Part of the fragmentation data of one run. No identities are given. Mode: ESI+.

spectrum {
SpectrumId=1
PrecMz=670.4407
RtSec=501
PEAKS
670.438 <10000>;
641.439 <590>;
175.137 <550>;
389.216 <414>;
447.262 <364>;
447.292 <354>;
117.095 <352>;
389.255 <342>;
641.941 <302>;
563.372 <283>;
233.180 <271>;
81.036 <269>;
621.399 <257>;
255.161 <255>
}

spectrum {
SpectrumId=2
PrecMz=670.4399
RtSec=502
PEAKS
670.437 <10000>;
117.094 <497>;
641.436 <445>;
175.136 <431>;
447.260 <317>;
186.127 <299>;
313.207 <298>;
505.304 <269>;
563.336 <243>;
87.048 <229>;
99.084 <202>;
389.260 <199>;
371.240 <192>;
117.059 <178>
}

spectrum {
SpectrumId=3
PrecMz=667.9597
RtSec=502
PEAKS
665.098 <10000>;
665.432 <5786>;
117.095 <5352>;
664.764 <5259>;
157.127 <3125>;
175.139 <2925>;
641.433 <2815>;
115.079 <2598>;
641.938 <2441>;
389.247 <2379>;
233.176 <2365>;
99.086 <1991>;
505.304 <1959>;
389.215 <1851>
}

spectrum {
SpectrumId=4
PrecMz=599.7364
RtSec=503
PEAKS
389.254 <10000>;
175.138 <7388>;
447.293 <6567>;
117.095 <5747>;
99.086 <5151>;
597.340 <5151>;
313.202 <4963>;
371.242 <4814>;
157.127 <4514>;
81.038 <4441>;
503.316 <4031>;
133.092 <3770>;
177.115 <3508>;
131.971 <3469>
}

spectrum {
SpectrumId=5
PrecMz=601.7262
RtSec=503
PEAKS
601.726 <10000>;
389.251 <2418>;
117.095 <2230>;
447.297 <2212>;
505.333 <1272>;
87.050 <1184>;
313.200 <1090>;
175.137 <1065>;
331.211 <958>;
599.377 <940>;
455.275 <877>;
539.308 <839>;
448.299 <833>;
598.360 <777>
}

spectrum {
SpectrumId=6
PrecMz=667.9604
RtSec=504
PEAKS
665.101 <10000>;
664.765 <9722>;
665.430 <9595>;
117.095 <5859>;
175.137 <4209>;
665.765 <3772>;
447.292 <3530>;
641.434 <3369>;
389.247 <3171>;
447.262 <2988>;
505.299 <2595>;
99.084 <2168>;
389.219 <2111>;
621.380 <2100>
}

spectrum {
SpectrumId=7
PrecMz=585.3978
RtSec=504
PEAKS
117.096 <10000>;
583.388 <7476>;
447.296 <5903>;
313.203 <5728>;
448.302 <5518>;
505.334 <5044>;
331.213 <4509>;
437.240 <4272>;
389.248 <4243>;
133.093 <3887>;
175.137 <3770>;
495.277 <3679>;
563.363 <3621>;
371.238 <3442>
}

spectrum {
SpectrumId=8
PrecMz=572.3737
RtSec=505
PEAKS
572.376 <10000>;
117.096 <2051>;
313.201 <1785>;
447.293 <1715>;
567.336 <1355>;
389.250 <1167>;
505.332 <1072>;
569.351 <979>;
331.212 <846>;
570.373 <791>;
469.290 <783>;
527.333 <767>;
314.204 <752>;
509.294 <752>
}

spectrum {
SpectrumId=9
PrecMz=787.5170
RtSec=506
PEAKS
787.513 <10000>;
175.136 <893>;
117.095 <814>;
389.252 <427>;
186.128 <405>;
447.295 <390>;
505.336 <385>;
681.405 <353>;
233.177 <345>;
739.445 <324>;
157.127 <287>;
158.080 <280>;
391.195 <269>;
371.243 <264>
}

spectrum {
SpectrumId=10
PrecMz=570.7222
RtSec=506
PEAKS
175.137 <10000>;
567.337 <6128>;
447.291 <6030>;
313.201 <5649>;
509.294 <4761>;
117.095 <3967>;
389.256 <3809>;
393.212 <3809>;
505.332 <3809>;
451.253 <3777>;
331.215 <3523>;
556.355 <2920>;
371.237 <2412>
}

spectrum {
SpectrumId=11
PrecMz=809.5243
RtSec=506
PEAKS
809.526 <10000>;
117.095 <1287>;
175.137 <1124>;
99.087 <820>;
725.436 <540>;
186.128 <522>;
115.080 <518>;
447.291 <513>;
87.049 <477>;
493.263 <464>;
389.256 <431>;
157.127 <404>;
157.106 <388>;
233.179 <371>
}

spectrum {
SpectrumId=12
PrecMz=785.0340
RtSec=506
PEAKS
117.096 <10000>;
781.524 <9321>;
157.127 <6646>;
175.138 <6069>;
233.176 <4160>;
781.014 <3562>;
782.024 <3472>;
186.132 <3459>;
447.297 <3425>;
115.080 <3413>;
565.324 <3022>;
739.445 <2954>;
681.405 <2839>;
449.236 <2771>
}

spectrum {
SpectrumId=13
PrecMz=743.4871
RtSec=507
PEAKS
743.486 <10000>;
117.095 <870>;
175.135 <514>;
389.253 <382>;
233.178 <327>;
447.294 <325>;
477.272 <300>;
593.350 <298>;
157.129 <297>;
535.307 <263>;
157.106 <255>;
419.224 <247>;
103.044 <225>;
215.150 <208>
}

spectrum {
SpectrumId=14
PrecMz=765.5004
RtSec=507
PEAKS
765.499 <10000>;
117.096 <702>;
175.138 <401>;
186.127 <390>;
233.176 <360>;
753.463 <336>;
579.338 <316>;
157.126 <304>;
521.293 <299>;
389.257 <298>;
447.296 <291>;
103.043 <251>;
463.254 <235>;
695.414 <213>
}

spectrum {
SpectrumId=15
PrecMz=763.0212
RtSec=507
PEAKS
117.096 <10000>;
175.135 <7275>;
233.175 <5010>;
447.294 <4590>;
389.253 <4050>;
637.375 <3909>;
695.418 <3872>;
759.505 <3779>;
157.124 <3708>;
753.463 <3674>;
157.109 <3123>;
99.085 <2957>;
186.128 <2876>;
521.290 <2830>
}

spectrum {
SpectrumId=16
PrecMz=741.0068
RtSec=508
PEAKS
117.096 <10000>;
175.138 <8862>;
233.179 <6660>;
157.127 <5864>;
593.349 <4460>;
389.248 <4275>;
103.043 <4260>;
737.481 <4189>;
447.294 <3806>;
99.085 <3765>;
477.270 <3708>;
361.185 <3479>;
186.127 <3408>;
709.431 <3181>
}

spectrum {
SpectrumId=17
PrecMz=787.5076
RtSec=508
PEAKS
787.513 <10000>;
117.096 <843>;
233.177 <633>;
186.127 <525>;
389.252 <413>;
175.137 <394>;
99.084 <392>;
157.107 <388>;
391.193 <361>;
115.080 <343>;
681.397 <338>;
739.442 <326>;
449.230 <287>;
313.199 <268>
}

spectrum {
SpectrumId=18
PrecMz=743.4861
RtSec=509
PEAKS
743.486 <10000>;
117.096 <748>;
389.256 <463>;
175.137 <440>;
651.394 <386>;
447.295 <372>;
505.335 <310>;
593.352 <305>;
99.085 <298>;
233.179 <282>;
157.109 <275>;
186.127 <271>;
477.264 <264>;
419.220 <262>
}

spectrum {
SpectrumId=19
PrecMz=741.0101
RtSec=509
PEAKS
117.095 <10000>;
175.136 <9185>;
737.491 <7363>;
157.108 <6421>;
157.126 <6304>;
447.295 <6187>;
709.433 <5386>;
233.177 <5225>;
593.350 <4817>;
99.084 <4368>;
389.253 <4221>;
419.232 <4177>;
505.337 <4033>;
737.987 <3391>
}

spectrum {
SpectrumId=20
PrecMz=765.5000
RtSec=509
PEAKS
765.498 <10000>;
117.095 <1017>;
447.295 <515>;
175.136 <491>;
157.107 <459>;
389.251 <452>;
505.338 <446>;
637.370 <431>;
753.443 <402>;
186.127 <383>;
157.126 <364>;
99.087 <346>;
695.419 <337>;
115.078 <320>
}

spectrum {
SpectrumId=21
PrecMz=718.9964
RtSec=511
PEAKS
117.096 <10000>;
175.137 <9038>;
549.335 <7300>;
433.243 <4746>;
491.283 <4619>;
665.419 <4475>;
715.479 <3984>;
157.108 <3860>;
715.988 <3840>;
186.127 <3787>;
137.110 <3696>;
99.085 <3606>;
233.176 <3586>;
607.373 <3533>
}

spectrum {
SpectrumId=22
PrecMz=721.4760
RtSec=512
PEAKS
721.474 <10000>;
117.094 <676>;
175.138 <412>;
433.243 <386>;
233.179 <371>;
103.045 <353>;
186.128 <301>;
447.295 <268>;
157.108 <252>;
607.364 <251>;
665.409 <245>;
389.254 <240>;
491.286 <240>;
375.202 <228>
}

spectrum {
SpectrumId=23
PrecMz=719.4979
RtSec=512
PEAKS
117.096 <10000>;
175.136 <7905>;
549.328 <5312>;
157.126 <5112>;
447.291 <4629>;
233.176 <4607>;
491.287 <4468>;
103.045 <4104>;
607.364 <3923>;
157.110 <3621>;
133.089 <3521>;
389.257 <3401>;
186.128 <3320>;
433.243 <3320>
}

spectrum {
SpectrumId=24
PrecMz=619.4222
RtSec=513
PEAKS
117.095 <10000>;
447.294 <9976>;
175.137 <7964>;
505.337 <6650>;
389.252 <6006>;
597.347 <4922>;
99.085 <4563>;
177.117 <4509>;
397.237 <4331>;
233.180 <3789>;
616.392 <3506>;
313.204 <3401>;
506.339 <3325>;
513.313 <3247>
}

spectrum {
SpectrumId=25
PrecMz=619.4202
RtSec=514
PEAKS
117.097 <10000>;
389.253 <6387>;
331.213 <4187>;
447.286 <4016>;
597.346 <3552>;
505.332 <3340>;
157.126 <2812>;
89.066 <2727>;
133.090 <2664>;
175.138 <2600>;
390.262 <2346>;
617.387 <2305>;
563.381 <2262>;
349.185 <2135>
}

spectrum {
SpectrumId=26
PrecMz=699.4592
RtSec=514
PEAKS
699.460 <10000>;
117.096 <566>;
175.138 <386>;
389.253 <385>;
186.126 <347>;
670.457 <346>;
233.177 <293>;
157.126 <273>;
99.085 <263>;
505.334 <262>;
505.301 <254>;
447.263 <245>;
117.061 <242>;
679.427 <241>
}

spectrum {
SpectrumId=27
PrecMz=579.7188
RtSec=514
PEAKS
577.044 <10000>;
576.708 <7607>;
577.381 <5601>;
313.202 <2344>;
389.253 <2097>;
577.719 <2076>;
447.297 <1974>;
363.165 <1891>;
483.291 <1707>;
505.334 <1593>;
117.095 <1572>;
331.206 <1500>;
175.137 <1305>;
99.085 <1234>
}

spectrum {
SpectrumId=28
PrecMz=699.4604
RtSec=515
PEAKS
699.460 <10000>;
117.096 <509>;
175.137 <399>;
389.213 <289>;
233.178 <278>;
117.059 <263>;
389.250 <260>;
621.382 <243>;
447.295 <239>;
505.296 <239>;
670.958 <220>;
679.434 <210>;
447.266 <204>;
670.453 <196>
}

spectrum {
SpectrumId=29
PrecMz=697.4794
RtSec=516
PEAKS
175.136 <10000>;
447.297 <5088>;
117.096 <4524>;
447.259 <4436>;
233.177 <4177>;
117.059 <3916>;
313.200 <3887>;
389.216 <3757>;
389.254 <3713>;
679.423 <3323>;
87.049 <3135>;
505.303 <3020>;
133.088 <2976>;
670.467 <2832>
}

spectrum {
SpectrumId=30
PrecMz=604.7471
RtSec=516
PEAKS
447.293 <10000>;
117.096 <6416>;
331.214 <5786>;
389.256 <5654>;
505.337 <5200>;
133.091 <4800>;
437.232 <3625>;
175.136 <3586>;
563.372 <3472>;
578.369 <3188>;
462.282 <3093>;
177.117 <3018>;
495.287 <2903>;
506.336 <2791>
}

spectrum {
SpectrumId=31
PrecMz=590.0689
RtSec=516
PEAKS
389.250 <10000>;
117.095 <9360>;
393.203 <6426>;
313.202 <5488>;
447.291 <5352>;
233.176 <4739>;
509.294 <4465>;
587.377 <4260>;
505.324 <4192>;
469.292 <4124>;
567.340 <3826>;
99.086 <3623>;
87.049 <3577>;
587.556 <3372>
}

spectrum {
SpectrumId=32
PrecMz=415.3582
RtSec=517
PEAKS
151.079 <10000>;
191.110 <2069>;
152.084 <1274>;
177.096 <660>;
192.113 <421>;
123.084 <376>;
205.124 <293>;
83.093 <207>
}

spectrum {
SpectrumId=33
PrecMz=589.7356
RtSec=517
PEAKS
389.252 <10000>;
117.095 <9927>;
175.137 <9604>;
133.091 <6055>;
505.336 <6055>;
393.212 <5684>;
313.198 <5283>;
447.295 <5186>;
567.334 <4119>;
331.213 <3696>;
563.380 <3276>;
118.100 <3076>;
115.082 <3052>;
587.044 <2903>
}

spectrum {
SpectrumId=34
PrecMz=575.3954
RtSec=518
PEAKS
389.255 <10000>;
175.139 <8799>;
87.051 <8569>;
117.096 <7598>;
563.371 <6982>;
447.294 <6753>;
331.212 <6494>;
465.267 <5518>;
573.365 <5488>;
573.438 <4707>;
349.187 <3960>;
313.195 <3865>;
371.242 <3767>;
523.300 <3733>
}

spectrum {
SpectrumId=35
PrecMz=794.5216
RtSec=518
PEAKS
794.522 <10000>;
117.096 <720>;
175.136 <605>;
389.252 <449>;
186.127 <421>;
157.126 <400>;
505.335 <399>;
637.380 <377>;
447.296 <368>;
233.178 <345>;
753.456 <341>;
695.417 <304>;
157.109 <296>;
521.300 <295>
}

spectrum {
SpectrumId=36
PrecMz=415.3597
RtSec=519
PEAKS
151.080 <10000>;
191.110 <2307>;
152.084 <1304>;
300.893 <563>;
165.096 <406>
}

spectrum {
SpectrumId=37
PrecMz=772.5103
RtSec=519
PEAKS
772.507 <10000>;
117.096 <699>;
175.136 <602>;
389.253 <476>;
233.178 <402>;
767.471 <377>;
186.127 <368>;
505.337 <349>;
157.126 <349>;
99.085 <345>;
535.311 <334>;
709.435 <324>;
477.270 <307>;
447.296 <294>
}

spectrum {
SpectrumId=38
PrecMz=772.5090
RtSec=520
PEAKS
772.510 <10000>;
117.096 <1015>;
389.254 <516>;
175.137 <477>;
505.339 <438>;
447.299 <401>;
99.086 <400>;
157.124 <398>;
709.436 <316>;
103.045 <312>;
477.268 <310>;
419.228 <287>;
186.126 <285>;
215.152 <274>
}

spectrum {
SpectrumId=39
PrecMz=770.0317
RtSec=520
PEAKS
117.095 <10000>;
175.136 <8633>;
233.180 <5596>;
157.125 <4180>;
651.395 <3521>;
389.252 <3296>;
709.434 <3286>;
447.296 <3184>;
767.478 <2947>;
768.477 <2783>;
505.337 <2732>;
147.069 <2617>;
157.110 <2382>;
766.503 <2351>
}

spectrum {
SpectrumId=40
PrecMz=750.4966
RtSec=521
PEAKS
750.497 <10000>;
747.818 <1242>;
748.154 <908>;
747.488 <893>;
117.096 <514>;
175.139 <488>;
389.253 <427>;
748.492 <400>;
447.296 <370>;
186.129 <337>;
233.178 <324>;
99.086 <320>;
157.125 <318>;
665.408 <300>
}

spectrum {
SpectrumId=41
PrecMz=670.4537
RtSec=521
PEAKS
670.458 <10000>;
175.137 <930>;
447.293 <787>;
117.096 <714>;
389.255 <704>;
610.070 <657>;
621.419 <566>;
331.211 <512>;
610.405 <480>;
668.070 <458>;
505.334 <447>;
233.179 <427>;
313.198 <405>;
563.381 <390>
}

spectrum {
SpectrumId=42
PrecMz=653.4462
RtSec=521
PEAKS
175.137 <10000>;
133.091 <9150>;
117.097 <7959>;
389.251 <7197>;
233.177 <6206>;
447.288 <6118>;
87.050 <5947>;
650.433 <5640>;
89.064 <5327>;
505.335 <5269>;
650.082 <4958>;
535.332 <4363>;
595.735 <3965>;
563.371 <3853>
}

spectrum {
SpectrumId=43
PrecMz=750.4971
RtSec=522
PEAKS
750.495 <10000>;
747.824 <1195>;
747.486 <1031>;
748.158 <925>;
117.095 <513>;
175.137 <501>;
607.370 <447>;
723.452 <421>;
186.127 <374>;
233.178 <349>;
447.299 <343>;
157.126 <336>;
549.324 <309>;
103.045 <303>
}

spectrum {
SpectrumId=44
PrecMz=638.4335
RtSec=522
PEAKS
117.096 <10000>;
447.293 <8711>;
389.253 <8691>;
635.411 <6646>;
505.333 <6582>;
233.179 <5928>;
175.135 <5908>;
563.380 <4663>;
157.127 <4473>;
331.212 <4451>;
580.721 <4219>;
87.049 <4050>;
313.201 <3945>;
133.091 <3777>
}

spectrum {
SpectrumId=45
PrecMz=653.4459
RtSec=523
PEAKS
117.096 <10000>;
175.137 <7324>;
389.255 <6548>;
447.293 <5918>;
133.090 <4885>;
87.049 <4211>;
563.382 <4148>;
650.087 <3979>;
595.406 <3726>;
177.118 <3369>;
650.412 <3369>;
505.327 <3347>;
641.370 <3325>;
331.213 <3242>
}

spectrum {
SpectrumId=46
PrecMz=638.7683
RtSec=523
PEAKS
389.253 <10000>;
447.295 <9048>;
117.095 <7788>;
505.337 <7222>;
177.116 <6733>;
89.065 <6006>;
115.081 <5640>;
175.138 <5234>;
563.384 <4624>;
133.089 <4604>;
313.198 <4524>;
636.411 <4158>;
621.417 <4097>;
157.126 <3955>
}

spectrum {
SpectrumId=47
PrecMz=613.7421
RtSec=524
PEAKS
610.735 <10000>;
611.070 <7544>;
611.405 <5186>;
611.740 <2834>;
447.299 <1489>;
117.094 <1422>;
612.069 <1188>;
175.137 <1072>;
505.332 <845>;
389.255 <831>;
157.126 <693>;
563.385 <685>;
610.383 <581>;
89.066 <466>
}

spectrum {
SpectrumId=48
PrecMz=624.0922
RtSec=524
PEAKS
621.413 <10000>;
622.028 <9844>;
117.094 <6914>;
389.251 <6880>;
447.297 <5532>;
563.379 <5054>;
175.137 <3811>;
505.334 <3413>;
621.086 <3413>;
549.358 <3311>;
87.049 <3188>;
313.203 <3171>;
133.090 <3103>;
331.212 <2966>
}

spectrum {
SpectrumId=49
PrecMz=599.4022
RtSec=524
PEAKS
596.394 <10000>;
596.057 <6245>;
596.729 <5088>;
117.096 <4780>;
447.295 <4277>;
505.332 <3567>;
389.252 <2297>;
597.071 <2209>;
563.380 <2134>;
331.212 <1936>;
175.138 <1860>;
595.335 <1838>;
479.251 <1532>;
115.080 <1455>
}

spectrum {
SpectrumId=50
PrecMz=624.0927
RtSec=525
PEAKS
622.030 <10000>;
117.096 <9629>;
389.253 <6182>;
175.137 <4795>;
505.334 <4692>;
621.414 <4138>;
563.377 <4036>;
157.126 <3960>;
331.213 <3677>;
447.292 <3547>;
133.090 <2905>;
620.734 <2737>;
233.179 <2725>;
520.325 <2700>
}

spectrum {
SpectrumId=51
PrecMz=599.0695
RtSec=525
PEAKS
596.395 <10000>;
596.062 <8296>;
596.724 <4644>;
597.064 <3271>;
389.253 <2949>;
447.294 <2795>;
117.095 <1860>;
505.335 <1829>;
175.136 <1752>;
313.201 <1591>;
331.214 <1571>;
597.393 <1461>;
103.044 <1365>;
595.712 <1320>
}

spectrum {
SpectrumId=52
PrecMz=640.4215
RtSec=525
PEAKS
640.422 <10000>;
117.096 <1329>;
389.253 <1266>;
621.415 <1030>;
505.338 <1027>;
447.292 <1021>;
175.135 <818>;
638.378 <732>;
331.216 <726>;
157.125 <717>;
313.202 <640>;
157.110 <581>;
133.091 <558>;
455.277 <546>
}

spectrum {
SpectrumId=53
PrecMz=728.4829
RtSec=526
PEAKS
728.482 <10000>;
117.095 <706>;
447.296 <536>;
157.128 <511>;
175.138 <482>;
563.377 <385>;
563.345 <355>;
703.461 <353>;
389.255 <341>;
447.255 <337>;
679.435 <336>;
505.299 <312>;
186.127 <304>;
389.221 <302>
}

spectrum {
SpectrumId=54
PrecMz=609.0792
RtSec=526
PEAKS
447.296 <10000>;
389.254 <7773>;
175.137 <6987>;
505.337 <6514>;
117.096 <5400>;
563.382 <4741>;
177.116 <4517>;
448.292 <4104>;
99.085 <3979>;
313.200 <3835>;
606.064 <3774>;
133.093 <3442>;
606.393 <3215>;
393.207 <3113>
}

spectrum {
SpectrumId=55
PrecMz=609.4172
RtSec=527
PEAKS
117.096 <10000>;
389.252 <8682>;
447.297 <7524>;
175.136 <7017>;
505.336 <6748>;
563.378 <5171>;
606.392 <5098>;
87.050 <4392>;
157.128 <3298>;
567.344 <3179>;
393.212 <3074>;
115.078 <2878>;
509.297 <2654>;
390.254 <2610>
}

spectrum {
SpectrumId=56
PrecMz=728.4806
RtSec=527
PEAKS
728.482 <10000>;
117.095 <678>;
447.294 <499>;
175.137 <472>;
233.179 <355>;
389.254 <327>;
505.303 <312>;
505.332 <299>;
679.431 <296>;
117.059 <289>;
389.218 <286>;
157.109 <263>;
563.345 <257>;
621.382 <240>
}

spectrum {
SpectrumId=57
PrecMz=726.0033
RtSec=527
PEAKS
117.095 <10000>;
175.136 <8813>;
233.177 <8027>;
389.257 <7002>;
447.292 <6636>;
115.080 <6602>;
722.499 <4888>;
505.298 <4680>;
723.468 <4614>;
505.335 <4231>;
117.060 <4119>;
563.348 <3989>;
87.049 <3621>;
621.379 <3557>
}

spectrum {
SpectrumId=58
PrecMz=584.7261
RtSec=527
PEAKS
582.373 <10000>;
581.387 <7388>;
581.718 <6870>;
582.053 <5537>;
299.144 <5171>;
582.871 <4670>;
117.096 <3105>;
389.252 <2264>;
582.722 <1865>;
175.136 <1782>;
447.296 <1757>;
377.178 <1515>;
371.245 <1490>;
115.081 <1307>
}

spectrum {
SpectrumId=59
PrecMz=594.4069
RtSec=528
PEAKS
117.095 <10000>;
447.290 <8213>;
389.252 <7358>;
175.137 <7134>;
505.328 <6421>;
591.713 <5669>;
133.090 <5488>;
177.116 <5103>;
313.202 <4897>;
581.347 <4817>;
591.384 <4736>;
505.818 <4290>;
591.043 <3984>;
349.192 <3496>
}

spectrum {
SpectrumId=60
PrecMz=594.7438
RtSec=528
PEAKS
389.255 <10000>;
447.297 <6816>;
117.096 <5752>;
563.377 <4421>;
505.333 <3755>;
331.209 <3450>;
313.204 <3088>;
133.091 <3037>;
349.189 <2783>;
175.135 <2423>;
581.349 <2277>;
363.164 <2144>;
523.318 <2024>;
233.179 <1877>
}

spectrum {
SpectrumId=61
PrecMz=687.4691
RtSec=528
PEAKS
117.097 <10000>;
133.091 <8638>;
175.139 <7861>;
144.081 <5332>;
177.116 <4631>;
505.330 <4534>;
684.436 <4514>;
233.177 <4456>;
99.084 <4377>;
629.431 <3872>;
685.208 <3657>;
166.094 <3540>;
563.376 <3521>;
115.080 <3386>
}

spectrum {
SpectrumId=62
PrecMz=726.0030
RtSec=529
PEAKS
722.502 <10000>;
117.095 <9199>;
175.136 <8970>;
233.177 <5986>;
447.293 <5220>;
699.983 <4380>;
389.252 <4363>;
115.080 <4241>;
117.060 <4241>;
679.446 <3508>;
157.125 <3386>;
389.217 <3386>;
563.337 <3315>;
722.994 <3281>
}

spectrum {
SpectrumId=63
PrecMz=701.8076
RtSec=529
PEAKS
699.475 <10000>;
699.977 <8877>;
117.097 <2554>;
175.137 <1792>;
447.289 <1285>;
133.091 <1245>;
99.087 <1222>;
389.246 <1176>;
157.126 <1113>;
644.099 <1072>;
644.772 <1009>;
115.080 <847>;
89.063 <824>;
644.438 <824>
}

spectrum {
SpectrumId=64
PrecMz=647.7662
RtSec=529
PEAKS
645.088 <10000>;
644.751 <9854>;
645.420 <5195>;
233.180 <4885>;
645.763 <4053>;
133.090 <4004>;
117.096 <3628>;
625.403 <3169>;
419.263 <2434>;
175.135 <2385>;
625.740 <2385>;
389.253 <2354>;
505.326 <2354>;
115.080 <2288>
}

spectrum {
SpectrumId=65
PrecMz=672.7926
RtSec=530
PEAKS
670.456 <10000>;
670.959 <7295>;
669.449 <1754>;
117.095 <1014>;
669.946 <1000>;
669.768 <917>;
133.091 <842>;
175.136 <778>;
99.084 <720>;
177.118 <524>;
447.292 <515>;
614.753 <489>;
670.104 <484>;
87.049 <444>
}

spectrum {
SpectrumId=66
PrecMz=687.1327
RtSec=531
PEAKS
117.096 <10000>;
629.433 <6748>;
177.118 <6523>;
157.126 <6348>;
133.091 <6147>;
685.453 <5278>;
233.176 <4944>;
685.214 <4766>;
175.136 <4700>;
115.081 <4678>;
447.298 <4253>;
683.422 <4165>;
684.447 <3987>;
629.762 <3718>
}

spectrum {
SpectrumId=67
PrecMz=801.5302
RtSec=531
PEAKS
801.531 <10000>;
117.096 <579>;
175.136 <474>;
447.290 <394>;
233.178 <372>;
593.355 <372>;
767.478 <363>;
389.254 <345>;
157.107 <302>;
419.230 <287>;
99.086 <277>;
505.334 <276>;
331.214 <270>;
186.129 <267>
}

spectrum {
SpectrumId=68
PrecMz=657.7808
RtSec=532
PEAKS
175.136 <10000>;
117.096 <7139>;
655.427 <6577>;
89.065 <6079>;
144.081 <5479>;
133.091 <4966>;
115.079 <4932>;
563.372 <4812>;
389.251 <4624>;
654.763 <4607>;
233.180 <4453>;
393.213 <4453>;
391.229 <3955>;
99.084 <3767>
}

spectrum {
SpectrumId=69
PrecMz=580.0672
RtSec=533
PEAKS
117.095 <10000>;
389.253 <9028>;
175.137 <6973>;
299.142 <6611>;
483.305 <4666>;
447.290 <4417>;
313.199 <4307>;
421.245 <3862>;
115.084 <3723>;
505.341 <3667>;
563.377 <3333>;
577.364 <2944>;
87.048 <2861>;
409.271 <2805>
}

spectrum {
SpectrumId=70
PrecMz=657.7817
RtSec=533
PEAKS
117.096 <10000>;
447.293 <7021>;
175.136 <5928>;
655.098 <5708>;
505.333 <5474>;
133.092 <5337>;
89.065 <4822>;
99.085 <4570>;
389.252 <4478>;
655.390 <4336>;
563.374 <4307>;
115.081 <4104>;
654.759 <3696>;
157.127 <3557>
}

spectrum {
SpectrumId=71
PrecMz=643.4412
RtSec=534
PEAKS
117.095 <10000>;
640.416 <8325>;
175.138 <6577>;
389.255 <6343>;
133.091 <5498>;
177.116 <5171>;
447.291 <4355>;
505.339 <3838>;
166.095 <3777>;
99.085 <3674>;
89.063 <3525>;
449.272 <3230>;
157.126 <2979>;
621.417 <2710>
}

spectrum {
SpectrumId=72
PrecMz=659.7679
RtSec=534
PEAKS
659.767 <10000>;
117.096 <1277>;
505.334 <1130>;
447.295 <1037>;
389.250 <750>;
175.137 <734>;
563.376 <672>;
133.090 <646>;
621.419 <629>;
657.083 <605>;
177.116 <564>;
657.422 <559>;
313.205 <540>;
484.303 <505>
}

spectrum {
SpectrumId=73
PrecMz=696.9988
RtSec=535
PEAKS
117.096 <10000>;
175.138 <6836>;
447.294 <6836>;
505.336 <6436>;
389.252 <5776>;
621.421 <4314>;
563.378 <4229>;
679.458 <3682>;
99.085 <3379>;
133.090 <3162>;
157.125 <2693>;
233.177 <2644>;
674.444 <2622>;
313.201 <2202>
}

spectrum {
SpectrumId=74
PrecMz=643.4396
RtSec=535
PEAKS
389.253 <10000>;
117.096 <8423>;
447.294 <8174>;
505.335 <7393>;
175.138 <6616>;
640.412 <6035>;
133.090 <5352>;
233.177 <5244>;
177.115 <4961>;
115.079 <4492>;
640.081 <4275>;
641.439 <4119>;
553.319 <3994>;
611.372 <3962>
}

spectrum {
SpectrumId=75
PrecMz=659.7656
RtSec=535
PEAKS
659.767 <10000>;
117.095 <1403>;
175.136 <1260>;
447.296 <1083>;
505.333 <1039>;
389.254 <998>;
563.373 <959>;
133.091 <955>;
157.128 <654>;
597.348 <587>;
99.085 <569>;
655.391 <567>;
331.214 <533>;
177.116 <526>
}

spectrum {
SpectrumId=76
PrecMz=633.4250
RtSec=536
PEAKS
630.416 <10000>;
630.084 <6670>;
630.751 <5010>;
631.085 <2849>;
631.420 <936>;
175.134 <904>;
117.097 <884>;
389.251 <752>;
447.293 <737>;
563.383 <513>;
629.728 <513>;
505.334 <478>;
115.080 <428>;
233.178 <421>
}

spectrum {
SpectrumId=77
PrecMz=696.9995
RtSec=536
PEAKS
117.096 <10000>;
447.296 <8052>;
233.178 <6362>;
389.252 <6191>;
505.336 <6157>;
175.136 <5420>;
115.080 <4922>;
563.376 <4397>;
693.795 <4233>;
694.123 <4185>;
679.463 <3853>;
331.215 <3564>;
186.127 <3511>;
621.412 <3340>
}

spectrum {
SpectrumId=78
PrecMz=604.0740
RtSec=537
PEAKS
601.062 <10000>;
600.727 <7446>;
601.400 <6753>;
117.096 <3838>;
389.253 <3647>;
447.296 <2362>;
87.050 <2153>;
103.044 <1864>;
175.136 <1765>;
563.377 <1702>;
548.334 <1628>;
505.333 <1493>;
313.201 <1475>;
601.733 <1429>
}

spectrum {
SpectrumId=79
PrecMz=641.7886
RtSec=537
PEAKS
389.253 <10000>;
639.411 <9912>;
447.297 <9546>;
117.096 <9121>;
640.081 <7710>;
639.744 <7417>;
563.376 <7227>;
175.135 <6270>;
133.090 <5845>;
505.337 <5713>;
157.127 <4846>;
621.422 <4478>;
313.200 <4185>;
437.236 <4111>
}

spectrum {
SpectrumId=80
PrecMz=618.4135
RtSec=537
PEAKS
615.406 <10000>;
615.741 <8369>;
616.074 <5747>;
616.409 <2744>;
117.096 <1631>;
447.292 <1132>;
616.742 <997>;
175.136 <869>;
389.251 <724>;
563.376 <704>;
505.333 <541>;
615.058 <456>;
331.211 <443>;
133.090 <431>
}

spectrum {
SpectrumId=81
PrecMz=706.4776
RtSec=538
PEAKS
117.096 <10000>;
175.137 <6872>;
133.090 <6865>;
99.085 <4505>;
157.128 <4400>;
703.450 <4096>;
177.115 <3842>;
115.081 <3576>;
89.066 <3261>;
704.124 <3052>;
703.798 <2966>;
233.179 <2900>;
670.450 <2709>;
166.096 <2576>
}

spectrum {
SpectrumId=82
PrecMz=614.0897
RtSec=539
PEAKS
611.390 <10000>;
611.896 <4749>;
175.137 <3533>;
117.095 <3479>;
447.289 <2903>;
505.337 <2766>;
563.372 <2617>;
115.079 <2439>;
389.254 <2283>;
612.391 <2021>;
611.070 <1897>;
610.729 <1818>;
313.202 <1511>;
355.074 <1471>
}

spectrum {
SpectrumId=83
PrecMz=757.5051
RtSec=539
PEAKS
757.504 <10000>;
117.096 <1125>;
175.137 <926>;
389.251 <876>;
505.337 <628>;
447.296 <567>;
621.413 <562>;
233.177 <558>;
157.125 <453>;
737.479 <429>;
679.440 <408>;
186.126 <390>;
447.259 <381>;
157.108 <358>
}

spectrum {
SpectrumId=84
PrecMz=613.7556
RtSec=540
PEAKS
611.390 <10000>;
611.894 <8560>;
117.097 <6553>;
389.251 <5747>;
505.330 <4395>;
175.137 <3967>;
447.290 <3655>;
563.366 <3613>;
89.065 <2856>;
371.240 <2766>;
87.050 <2568>;
133.090 <2404>;
407.225 <2386>;
177.118 <2379>
}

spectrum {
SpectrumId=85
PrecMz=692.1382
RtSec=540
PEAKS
117.096 <10000>;
133.090 <8970>;
175.137 <8774>;
688.783 <8296>;
689.116 <6191>;
233.178 <5513>;
689.456 <4668>;
177.118 <4646>;
505.337 <4438>;
634.426 <4336>;
99.085 <4314>;
115.079 <4280>;
447.292 <4072>;
389.249 <3706>
}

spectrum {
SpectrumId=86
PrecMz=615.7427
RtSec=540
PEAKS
615.742 <10000>;
389.249 <1493>;
447.294 <1299>;
505.337 <1281>;
117.096 <1224>;
563.373 <1076>;
175.136 <989>;
349.183 <748>;
133.089 <709>;
331.212 <705>;
581.356 <667>;
313.199 <645>;
612.400 <602>;
613.395 <533>
}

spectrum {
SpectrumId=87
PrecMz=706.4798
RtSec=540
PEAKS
117.097 <10000>;
706.469 <7988>;
175.139 <6001>;
133.091 <5356>;
99.086 <3616>;
89.065 <3286>;
389.250 <3120>;
177.117 <2996>;
144.081 <2695>;
157.128 <2600>;
115.080 <2590>;
447.292 <2456>;
702.781 <2249>;
648.769 <2239>
}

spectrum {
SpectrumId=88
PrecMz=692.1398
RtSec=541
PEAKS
117.096 <10000>;
175.137 <8945>;
133.090 <7031>;
505.337 <6274>;
87.050 <5713>;
157.125 <5630>;
233.178 <5605>;
89.064 <5317>;
689.440 <5088>;
689.111 <4983>;
177.117 <4753>;
99.086 <4492>;
563.379 <4419>;
447.290 <4382>
}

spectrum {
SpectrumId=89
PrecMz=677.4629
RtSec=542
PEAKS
674.444 <10000>;
175.137 <8530>;
117.095 <7026>;
133.091 <6250>;
674.108 <5791>;
115.081 <4868>;
157.126 <4766>;
99.087 <4377>;
674.778 <4185>;
89.066 <3889>;
389.254 <3455>;
177.115 <3306>;
449.274 <2817>;
637.410 <2634>
}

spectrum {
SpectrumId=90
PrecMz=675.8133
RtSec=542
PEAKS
133.090 <10000>;
674.110 <9219>;
117.096 <8159>;
175.138 <7964>;
177.117 <7139>;
89.066 <5195>;
673.767 <4910>;
447.293 <4805>;
233.179 <4099>;
115.081 <3655>;
99.086 <3330>;
157.126 <3276>;
419.260 <3132>;
389.253 <3042>
}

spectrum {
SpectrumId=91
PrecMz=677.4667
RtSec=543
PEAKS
117.096 <10000>;
674.447 <7417>;
175.136 <7056>;
157.127 <5596>;
133.091 <5063>;
233.180 <4299>;
674.770 <3904>;
89.067 <3662>;
637.417 <3616>;
177.116 <3372>;
505.337 <3325>;
389.252 <3232>;
115.081 <3093>;
393.214 <2991>
}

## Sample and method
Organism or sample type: Mus musculus
MS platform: impact
Preparation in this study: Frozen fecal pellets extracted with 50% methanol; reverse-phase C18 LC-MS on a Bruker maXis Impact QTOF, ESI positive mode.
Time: day 14 post-infection
Material: feces
Health: Chagas disease (infected)
Method: LC-MS C18 positive ESI, maXis Impact
Treatment: Trypanosoma cruzi infection (CL+Luc)
Infection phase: post
Extract: 50% methanol
Latitude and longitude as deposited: 32.84 N, 117.26 W
